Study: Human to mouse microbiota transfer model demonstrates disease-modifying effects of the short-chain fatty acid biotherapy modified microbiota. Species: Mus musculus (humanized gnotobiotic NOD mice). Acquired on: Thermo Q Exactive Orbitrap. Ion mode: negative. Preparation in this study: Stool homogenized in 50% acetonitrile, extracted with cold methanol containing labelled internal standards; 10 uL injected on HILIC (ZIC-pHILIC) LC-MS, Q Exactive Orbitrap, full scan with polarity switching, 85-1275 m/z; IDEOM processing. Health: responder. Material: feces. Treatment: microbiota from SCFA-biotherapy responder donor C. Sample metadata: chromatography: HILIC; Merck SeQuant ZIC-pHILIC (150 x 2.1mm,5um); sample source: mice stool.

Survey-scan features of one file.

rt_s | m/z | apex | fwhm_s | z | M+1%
304 | 440.1817 | 1.1e6 | 5 | - | -
304 | 316.1873 | 9.8e5 | 8 | - | -
304 | 211.5680 | 8.6e5 | 7 | - | -
305 | 371.2203 | 2.7e6 | 7 | - | -
305 | 251.1124 | 2.7e6 | 9 | - | -
305 | 405.1605 | 2.1e6 | 7 | - | -
305 | 319.0742 | 2.1e6 | 13 | - | -
305 | 299.1495 | 1.8e6 | 12 | - | -
305 | 389.2531 | 1.7e6 | 12 | - | -
305 | 375.2022 | 1.6e6 | 9 | - | -
305 | 293.0667 | 1.6e6 | 24 | - | -
305 | 239.1034 | 1.2e6 | 8 | - | -
305 | 395.1833 | 1.1e6 | 6 | - | -
306 | 202.0757 | 1.9e6 | 8 | - | -
306 | 373.1857 | 1.6e6 | 5 | - | -
306 | 356.1826 | 1.3e6 | 11 | - | -
306 | 231.1056 | 1.1e6 | 5 | - | -
306 | 358.1958 | 1.0e6 | 5 | - | -
306 | 402.2215 | 8.6e5 | 5 | - | -
306 | 303.1817 | 7.2e5 | 6 | - | -
306 | 351.2171 | 6.6e5 | 26 | - | -
306 | 426.1588 | 2.6e6 | 8 | - | -
306 | 222.5990 | 2.1e6 | 9 | - | -
306 | 321.1454 | 1.7e6 | 13 | - | -
306 | 294.0979 | 1.7e6 | 33 | - | -
306 | 446.2044 | 1.6e6 | 13 | - | -
306 | 158.0948 | 1.6e6 | 5 | - | -
306 | 325.0926 | 1.1e6 | 19 | - | -
306 | 333.1101 | 9.6e5 | 5 | - | -
306 | 348.1084 | 8.9e5 | 13 | - | -
306 | 486.1878 | 7.6e5 | 7 | - | -
307 | 237.1242 | 1.3e6 | 22 | - | -
307 | 365.1358 | 1.2e6 | 18 | - | -
307 | 335.1253 | 9.2e5 | 8 | - | -
308 | 307.0834 | 9.8e5 | 13 | - | -
308 | 322.1302 | 9.1e5 | 10 | - | -
308 | 412.1543 | 8.5e5 | 12 | - | -
308 | 364.1406 | 8.0e5 | 11 | - | -
308 | 266.1034 | 7.1e5 | 12 | - | -
308 | 406.1601 | 6.9e5 | 8 | - | -
308 | 247.1549 | 4.8e5 | 9 | - | -
309 | 254.1022 | 1.8e6 | 22 | - | -
309 | 347.1356 | 1.6e6 | 15 | - | -
309 | 351.1563 | 9.9e5 | 16 | - | -
309 | 222.0911 | 9.1e5 | 49 | - | -
309 | 378.1181 | 8.6e5 | 24 | - | -
309 | 267.0871 | 7.7e5 | 18 | - | -
309 | 319.5761 | 6.9e5 | 13 | - | -
309 | 255.0508 | 6.5e5 | 40 | - | -
309 | 292.0828 | 6.4e5 | 11 | - | -
309 | 312.1084 | 6.0e5 | 22 | - | -
309 | 254.0661 | 5.7e5 | 23 | - | -
309 | 274.1295 | 5.3e5 | 17 | - | -
310 | 238.0720 | 1.7e6 | 32 | - | -
310 | 377.2178 | 1.5e6 | 24 | - | -
310 | 250.0719 | 1.2e6 | 60 | - | -
310 | 337.0920 | 9.2e5 | 17 | - | -
310 | 350.1239 | 7.4e5 | 24 | - | -
310 | 619.4207 | 7.4e5 | 37 | - | -
310 | 213.0768 | 6.4e5 | 25 | - | -
310 | 340.1390 | 4.2e5 | 5 | - | -
311 | 280.1186 | 6.6e5 | 15 | - | -
311 | 459.3748 | 5.1e5 | 37 | - | -
311 | 201.0767 | 4.7e5 | 59 | - | -
311 | 312.1442 | 4.4e5 | 10 | - | -
311 | 293.1148 | 4.4e5 | 20 | - | -
311 | 554.1398 | 4.3e5 | 16 | - | -
312 | 224.0927 | 1.6e6 | 23 | - | -
312 | 311.0771 | 1.1e6 | 21 | - | -
312 | 223.0613 | 8.6e5 | 17 | - | -
312 | 255.0875 | 7.4e5 | 16 | - | -
312 | 281.0667 | 7.3e5 | 14 | - | -
312 | 367.1025 | 7.3e5 | 18 | - | -
312 | 283.0823 | 7.1e5 | 24 | - | -
312 | 339.0721 | 7.0e5 | 18 | - | -
312 | 338.1240 | 6.3e5 | 19 | - | -
312 | 361.0922 | 6.1e5 | 9 | - | -
312 | 114.0684 | 5.9e5 | 13 | - | -
312 | 199.1085 | 5.8e5 | 13 | - | -
312 | 209.0456 | 5.4e5 | 49 | - | -
312 | 184.0978 | 5.2e5 | 17 | - | -
312 | 361.1399 | 4.7e5 | 24 | - | -
312 | 605.4043 | 4.2e5 | 29 | - | -
312 | 409.1623 | 3.8e5 | 17 | - | -
312 | 335.0773 | 3.7e5 | 43 | - | -
313 | 236.0563 | 2.9e6 | 25 | - | -
313 | 257.0666 | 1.6e6 | 18 | - | -
313 | 229.1444 | 1.6e6 | 25 | - | -
313 | 269.1024 | 9.1e5 | 27 | - | -
313 | 297.0407 | 8.4e5 | 36 | - | -
313 | 336.1083 | 7.5e5 | 15 | - | -
313 | 379.1022 | 6.1e5 | 15 | - | -
313 | 355.1514 | 5.2e5 | 17 | - | -
313 | 391.1514 | 4.6e5 | 15 | - | -
313 | 349.0926 | 4.6e5 | 16 | - | -
313 | 114.9361 | 4.5e5 | 38 | - | -
314 | 129.0556 | 2.0e6 | 24 | - | -
314 | 295.0819 | 1.7e6 | 56 | - | -
314 | 303.0897 | 1.7e6 | 27 | - | -
314 | 293.1506 | 1.1e6 | 22 | - | -
314 | 270.0976 | 1.1e6 | 24 | - | -
314 | 208.0615 | 1.1e6 | 23 | - | -
314 | 256.0650 | 1.0e6 | 20 | - | -
314 | 341.0875 | 6.4e5 | 21 | - | -
314 | 271.1188 | 5.2e5 | 15 | - | -
314 | 230.1393 | 5.0e5 | 8 | - | -
314 | 208.0978 | 4.3e5 | 9 | - | -
314 | 304.1182 | 4.0e5 | 6 | - | -
314 | 355.1021 | 3.5e5 | 6 | - | -
315 | 331.1517 | 4.5e5 | 18 | - | -
315 | 433.2085 | 3.7e5 | 11 | - | -
315 | 212.0562 | 4.2e5 | 9 | - | -
315 | 157.1232 | 3.2e5 | 26 | - | -
316 | 244.0824 | 1.4e6 | 27 | - | -
316 | 252.1351 | 6.1e5 | 32 | - | -
316 | 375.1554 | 5.4e5 | 15 | - | -
316 | 299.0759 | 4.4e5 | 18 | - | -
316 | 183.0490 | 4.3e5 | 15 | - | -
316 | 620.4238 | 2.8e5 | 24 | - | -
317 | 225.0879 | 7.4e5 | 28 | - | -
317 | 315.1441 | 6.2e5 | 27 | - | -
317 | 475.3706 | 4.5e5 | 41 | - | -
317 | 143.0712 | 3.5e5 | 9 | - | -
317 | 202.5773 | 3.4e5 | 6 | - | -
317 | 90.9712 | 2.8e5 | 10 | - | -
318 | 323.6260 | 5.2e5 | 22 | - | -
318 | 219.1752 | 4.8e5 | 29 | - | -
318 | 304.0688 | 4.0e5 | 12 | - | -
318 | 258.0982 | 3.5e5 | 56 | - | -
318 | 316.1023 | 2.7e5 | 6 | - | -
319 | 282.0978 | 6.5e5 | 24 | - | -
319 | 241.1076 | 4.3e5 | 43 | - | -
319 | 281.6319 | 4.2e5 | 10 | - | -
319 | 363.1460 | 3.5e5 | 22 | - | -
319 | 290.0691 | 3.2e5 | 9 | - | -
319 | 227.1393 | 3.2e5 | 42 | - | -
320 | 228.0874 | 8.3e5 | 58 | - | -
320 | 230.1030 | 7.1e5 | 58 | - | -
320 | 218.0464 | 4.1e5 | 33 | - | -
320 | 305.0670 | 3.5e5 | 10 | - | -
320 | 302.1720 | 3.4e5 | 18 | - | -
320 | 365.0861 | 3.1e5 | 47 | - | -
320 | 87.0086 | 3.0e5 | 10 | - | -
321 | 125.8997 | 6.6e5 | 55 | - | -
321 | 248.0581 | 4.0e5 | 20 | - | -
321 | 181.0689 | 3.6e5 | 21 | - | -
321 | 337.1404 | 3.3e5 | 7 | - | -
322 | 190.0542 | 1.1e6 | 57 | - | -
322 | 297.0611 | 4.0e5 | 46 | - | -
322 | 284.6471 | 3.9e5 | 19 | - | -
322 | 307.0704 | 3.3e5 | 19 | - | -
323 | 131.0712 | 1.0e6 | 26 | - | -
323 | 368.1341 | 3.7e5 | 12 | - | -
323 | 327.1073 | 3.4e5 | 17 | - | -
323 | 281.0456 | 3.0e5 | 21 | - | -
323 | 303.0723 | 2.9e5 | 19 | - | -
323 | 301.1648 | 2.8e5 | 14 | - | -
323 | 331.1758 | 2.7e5 | 9 | - | -
323 | 512.2679 | 2.6e5 | 11 | - | -
324 | 351.1084 | 4.2e5 | 15 | - | -
324 | 96.9696 | 3.5e5 | 53 | - | -
324 | 345.1673 | 2.7e5 | 10 | - | -
324 | 275.0770 | 2.6e5 | 7 | - | -
325 | 123.9019 | 9.4e5 | 59 | - | -
325 | 298.0693 | 5.0e5 | 46 | - | -
325 | 259.1301 | 3.7e5 | 5 | - | -
326 | 247.1548 | 3.6e5 | 15 | - | -
326 | 289.1916 | 3.1e5 | 15 | - | -
326 | 391.2848 | 3.5e5 | 15 | - | -
326 | 288.1545 | 2.6e5 | 7 | - | -
327 | 281.1292 | 5.4e5 | 27 | - | -
327 | 136.0766 | 4.0e5 | 43 | - | -
327 | 420.1297 | 2.7e5 | 8 | - | -
328 | 504.1768 | 4.1e5 | 47 | - | -
328 | 355.1021 | 3.9e5 | 48 | - | -
328 | 193.0170 | 3.5e5 | 15 | - | -
329 | 288.1896 | 2.0e6 | 32 | - | -
329 | 169.0981 | 3.0e5 | 22 | - | -
329 | 353.1356 | 2.8e5 | 5 | - | -
330 | 266.0667 | 5.0e5 | 50 | - | -
330 | 282.1105 | 3.0e5 | 5 | - | -
331 | 223.1085 | 6.0e5 | 54 | - | -
331 | 531.2897 | 3.5e5 | 10 | - | -
331 | 87.0086 | 3.0e5 | 38 | - | -
331 | 516.3017 | 2.8e5 | 6 | - | -
332 | 367.1508 | 4.4e5 | 29 | - | -
332 | 183.0298 | 2.7e5 | 9 | - | -
335 | 305.1256 | 1.8e6 | 14 | - | -
335 | 528.2628 | 4.2e5 | 21 | - | -
335 | 263.0228 | 3.3e5 | 10 | - | -
335 | 505.3513 | 2.9e5 | 5 | - | -
335 | 234.1098 | 2.8e5 | 5 | - | -
335 | 387.1774 | 2.5e5 | 12 | - | -
336 | 250.6590 | 1.1e6 | 20 | - | -
336 | 242.6085 | 8.9e5 | 14 | - | -
336 | 235.1179 | 6.3e5 | 12 | - | -
336 | 298.1159 | 3.3e5 | 13 | - | -
336 | 491.2611 | 3.6e5 | 12 | - | -
336 | 298.0928 | 3.4e5 | 23 | - | -
336 | 410.2883 | 2.8e5 | 10 | - | -
337 | 637.3084 | 8.1e5 | 11 | - | -
337 | 597.1445 | 5.8e5 | 64 | - | -
337 | 272.0925 | 5.2e5 | 11 | - | -
337 | 361.1615 | 2.7e5 | 31 | - | -
337 | 302.0700 | 2.6e5 | 22 | - | -
337 | 365.1959 | 2.6e5 | 15 | - | -
337 | 407.1473 | 2.6e5 | 6 | - | -
338 | 228.1325 | 7.5e5 | 57 | - | -
338 | 305.6263 | 6.1e5 | 15 | - | -
338 | 287.0565 | 5.0e5 | 22 | - | -
338 | 267.1233 | 3.9e5 | 38 | - | -
338 | 277.0717 | 3.7e5 | 29 | - | -
338 | 329.0662 | 3.5e5 | 13 | - | -
338 | 196.0944 | 3.1e5 | 7 | - | -
338 | 451.2193 | 2.9e5 | 45 | - | -
339 | 343.2124 | 2.9e6 | 14 | 1 | 21
339 | 301.1435 | 7.3e5 | 41 | - | -
339 | 299.1268 | 4.3e5 | 49 | - | -
339 | 291.0873 | 3.5e5 | 7 | - | -
339 | 303.0717 | 3.4e5 | 28 | - | -
339 | 283.0950 | 3.1e5 | 35 | - | -
339 | 90.9712 | 3.0e5 | 27 | - | -
339 | 315.0715 | 2.8e5 | 24 | - | -
340 | 203.1287 | 7.7e5 | 9 | - | -
340 | 353.0872 | 5.2e5 | 11 | - | -
340 | 315.1573 | 4.5e5 | 36 | - | -
340 | 343.1510 | 3.7e5 | 15 | - | -
340 | 249.0423 | 3.5e5 | 36 | - | -
340 | 263.1288 | 2.9e5 | 11 | - | -
340 | 292.1185 | 2.8e5 | 41 | - | -
340 | 476.2226 | 2.8e5 | 8 | - | -
340 | 265.0370 | 2.7e5 | 10 | - | -
341 | 293.0668 | 1.5e6 | 12 | - | -
341 | 315.0980 | 9.8e5 | 14 | - | -
341 | 115.0763 | 8.3e5 | 7 | - | -
341 | 195.0664 | 4.6e5 | 52 | - | -
341 | 216.0333 | 4.5e5 | 10 | - | -
341 | 354.1184 | 4.1e5 | 21 | - | -
341 | 285.1120 | 3.8e5 | 12 | - | -
341 | 337.1396 | 3.7e5 | 19 | - | -
341 | 207.0860 | 3.4e5 | 49 | - | -
341 | 380.2154 | 3.4e5 | 15 | - | -
341 | 357.1903 | 3.4e5 | 16 | - | -
341 | 229.1555 | 3.4e5 | 9 | - | -
341 | 157.0869 | 3.3e5 | 18 | - | -
341 | 291.1015 | 3.1e5 | 12 | - | -
341 | 175.0974 | 3.1e5 | 12 | - | -
341 | 491.3663 | 3.1e5 | 32 | - | -
341 | 155.0711 | 3.0e5 | 12 | - | -
341 | 310.1289 | 2.5e5 | 10 | - | -
342 | 129.0556 | 2.7e6 | 8 | - | -
342 | 530.2785 | 2.2e6 | 14 | 1 | 31
342 | 289.1112 | 2.1e6 | 6 | - | -
342 | 303.0903 | 1.7e6 | 8 | - | -
342 | 267.0507 | 1.5e6 | 26 | - | -
342 | 254.1026 | 1.3e6 | 16 | - | -
342 | 209.0818 | 1.2e6 | 12 | - | -
342 | 389.1928 | 9.7e5 | 15 | - | -
342 | 195.0296 | 8.7e5 | 13 | - | -
342 | 381.1911 | 8.4e5 | 8 | - | -
342 | 467.3368 | 7.8e5 | 18 | - | -
342 | 393.2637 | 6.3e5 | 9 | - | -
342 | 345.2281 | 6.0e5 | 15 | - | -
342 | 301.0562 | 5.9e5 | 49 | - | -
342 | 225.1133 | 5.9e5 | 13 | - | -
342 | 138.0559 | 5.4e5 | 13 | - | -
342 | 201.1132 | 4.6e5 | 13 | - | -
342 | 150.0195 | 4.6e5 | 36 | - | -
342 | 540.2555 | 4.4e5 | 10 | - | -
342 | 287.1275 | 4.2e5 | 30 | - | -
342 | 349.0925 | 4.1e5 | 18 | - | -
342 | 224.0562 | 4.0e5 | 52 | - | -
342 | 425.2851 | 4.0e5 | 13 | - | -
342 | 232.0623 | 3.9e5 | 15 | - | -
342 | 332.1143 | 3.7e5 | 17 | - | -
342 | 275.0768 | 3.7e5 | 25 | - | -
342 | 276.0544 | 3.6e5 | 6 | - | -
342 | 326.1240 | 3.4e5 | 25 | - | -
342 | 305.0866 | 3.4e5 | 14 | - | -
342 | 205.0713 | 3.3e5 | 33 | - | -
342 | 407.2068 | 3.2e5 | 9 | - | -
342 | 379.1506 | 3.2e5 | 11 | - | -
342 | 305.0669 | 3.0e5 | 25 | - | -
342 | 167.0199 | 2.8e5 | 7 | - | -
342 | 301.0923 | 2.8e5 | 40 | - | -
342 | 203.0924 | 2.7e5 | 21 | - | -
342 | 309.0614 | 2.6e5 | 17 | - | -
343 | 253.0717 | 1.8e6 | 62 | - | -
343 | 256.0648 | 9.4e5 | 7 | - | -
343 | 285.0599 | 8.2e5 | 26 | - | -
343 | 315.1242 | 6.9e5 | 20 | - | -
343 | 297.0968 | 6.0e5 | 18 | - | -
343 | 235.0614 | 5.8e5 | 57 | - | -
343 | 243.0513 | 5.5e5 | 22 | - | -
343 | 343.1025 | 5.0e5 | 39 | - | -
343 | 380.1335 | 5.0e5 | 38 | - | -
343 | 322.1297 | 4.8e5 | 21 | - | -
343 | 181.0505 | 4.7e5 | 38 | - | -
343 | 299.0562 | 4.6e5 | 16 | - | -
343 | 339.1075 | 4.2e5 | 28 | - | -
343 | 229.1191 | 4.1e5 | 23 | - | -
343 | 368.1343 | 3.9e5 | 8 | - | -
343 | 380.0986 | 3.9e5 | 54 | - | -
343 | 183.0660 | 3.8e5 | 52 | - | -
343 | 211.1338 | 3.7e5 | 17 | - | -
343 | 338.1240 | 3.4e5 | 24 | - | -
343 | 320.0778 | 3.2e5 | 32 | - | -
343 | 422.2628 | 3.1e5 | 17 | - | -
343 | 288.0547 | 3.0e5 | 6 | - | -
343 | 361.0925 | 3.0e5 | 6 | - | -
343 | 150.0558 | 3.0e5 | 29 | - | -
343 | 375.1200 | 2.9e5 | 10 | - | -
343 | 281.1020 | 2.9e5 | 15 | - | -
343 | 314.1244 | 2.9e5 | 21 | - | -
343 | 479.2999 | 2.7e5 | 6 | - | -
343 | 279.1229 | 2.7e5 | 7 | - | -
343 | 272.1137 | 2.7e5 | 22 | - | -
343 | 123.0086 | 2.5e5 | 11 | - | -
344 | 256.1183 | 1.6e6 | 61 | - | -
344 | 270.0488 | 6.6e5 | 46 | - | -
344 | 263.0705 | 5.6e5 | 11 | - | -
344 | 281.1396 | 5.0e5 | 19 | - | -
344 | 221.0829 | 4.4e5 | 10 | - | -
344 | 366.1185 | 4.2e5 | 22 | - | -
344 | 334.0933 | 4.1e5 | 20 | - | -
344 | 351.1081 | 3.5e5 | 25 | - | -
344 | 273.0978 | 3.3e5 | 37 | - | -
344 | 202.1083 | 3.1e5 | 29 | - | -
344 | 143.0712 | 3.0e5 | 39 | - | -
344 | 380.2519 | 2.7e5 | 6 | - | -
345 | 286.0926 | 6.0e5 | 56 | - | -
345 | 189.0767 | 4.4e5 | 36 | - | -
345 | 377.1351 | 3.7e5 | 8 | - | -
345 | 259.1561 | 3.3e5 | 15 | - | -
345 | 278.0671 | 3.3e5 | 31 | - | -
345 | 193.0170 | 3.3e5 | 26 | - | -
345 | 231.0873 | 3.2e5 | 31 | - | -
345 | 273.1344 | 3.0e5 | 15 | - | -
345 | 268.0326 | 2.8e5 | 24 | - | -
345 | 200.0563 | 2.6e5 | 7 | - | -
345 | 323.1616 | 2.6e5 | 23 | - | -
346 | 179.0347 | 1.9e6 | 28 | - | -
346 | 259.0826 | 9.1e5 | 60 | - | -
346 | 192.0665 | 6.8e5 | 16 | - | -
346 | 313.0922 | 6.2e5 | 26 | - | -
346 | 139.0399 | 4.2e5 | 46 | - | -
346 | 355.1505 | 4.2e5 | 27 | - | -
346 | 231.0512 | 3.7e5 | 44 | - | -
346 | 184.0977 | 3.5e5 | 10 | - | -
346 | 268.1187 | 3.2e5 | 22 | - | -
346 | 197.0818 | 3.1e5 | 38 | - | -
346 | 298.0929 | 3.0e5 | 25 | - | -
346 | 152.0352 | 2.6e5 | 12 | - | -
346 | 237.0599 | 2.5e5 | 15 | - | -
346 | 272.0644 | 1.9e6 | 50 | - | -
346 | 260.1137 | 1.1e6 | 59 | - | -
346 | 257.1386 | 3.6e5 | 18 | - | -
346 | 164.0352 | 3.1e5 | 30 | - | -
346 | 397.1122 | 2.8e5 | 22 | - | -
346 | 346.0933 | 2.7e5 | 29 | - | -
346 | 373.1608 | 2.5e5 | 17 | - | -
346 | 199.0975 | 2.5e5 | 29 | - | -
347 | 405.0491 | 9.3e5 | 47 | - | -
347 | 240.0599 | 4.9e5 | 45 | - | -
347 | 285.0977 | 4.2e5 | 57 | - | -
347 | 207.0667 | 3.5e5 | 37 | - | -
347 | 271.1179 | 3.3e5 | 9 | - | -
348 | 323.0767 | 2.4e6 | 67 | 1 | 17
348 | 270.0699 | 1.5e6 | 76 | - | -
348 | 217.1078 | 8.5e5 | 56 | - | -
348 | 307.0713 | 6.6e5 | 18 | - | -
348 | 308.0765 | 4.0e5 | 26 | - | -
348 | 141.0556 | 3.3e5 | 28 | - | -
348 | 279.0991 | 3.2e5 | 26 | - | -
349 | 165.0555 | 1.6e6 | 49 | - | -
349 | 237.0404 | 1.4e6 | 54 | - | -
349 | 166.0545 | 1.1e6 | 133 | - | -
349 | 221.0456 | 6.0e5 | 67 | - | -
349 | 169.0981 | 2.7e5 | 26 | - | -
349 | 288.1553 | 2.7e5 | 34 | - | -
349 | 211.0721 | 2.7e5 | 39 | - | -
350 | 267.0297 | 1.4e6 | 54 | - | -
350 | 103.0399 | 5.6e5 | 34 | - | -
351 | 245.1757 | 2.7e5 | 21 | - | -
352 | 295.1661 | 2.6e5 | 16 | - | -
352 | 216.0522 | 2.6e5 | 27 | - | -
353 | 191.0563 | 3.0e5 | 13 | - | -
354 | 121.0293 | 1.2e6 | 43 | - | -
354 | 258.0843 | 5.7e5 | 62 | - | -
355 | 231.1348 | 3.3e5 | 38 | - | -
356 | 144.0453 | 5.4e5 | 41 | - | -
356 | 137.0606 | 5.0e5 | 41 | - | -
356 | 283.1294 | 2.6e5 | 5 | - | -
357 | 247.1187 | 1.4e6 | 50 | - | -
357 | 201.1243 | 4.3e5 | 62 | - | -
357 | 153.0191 | 3.3e5 | 46 | - | -
357 | 403.1721 | 2.7e5 | 41 | - | -
359 | 215.0482 | 2.3e6 | 55 | - | -
359 | 194.0490 | 7.5e5 | 34 | - | -
359 | 102.0640 | 4.6e5 | 47 | - | -
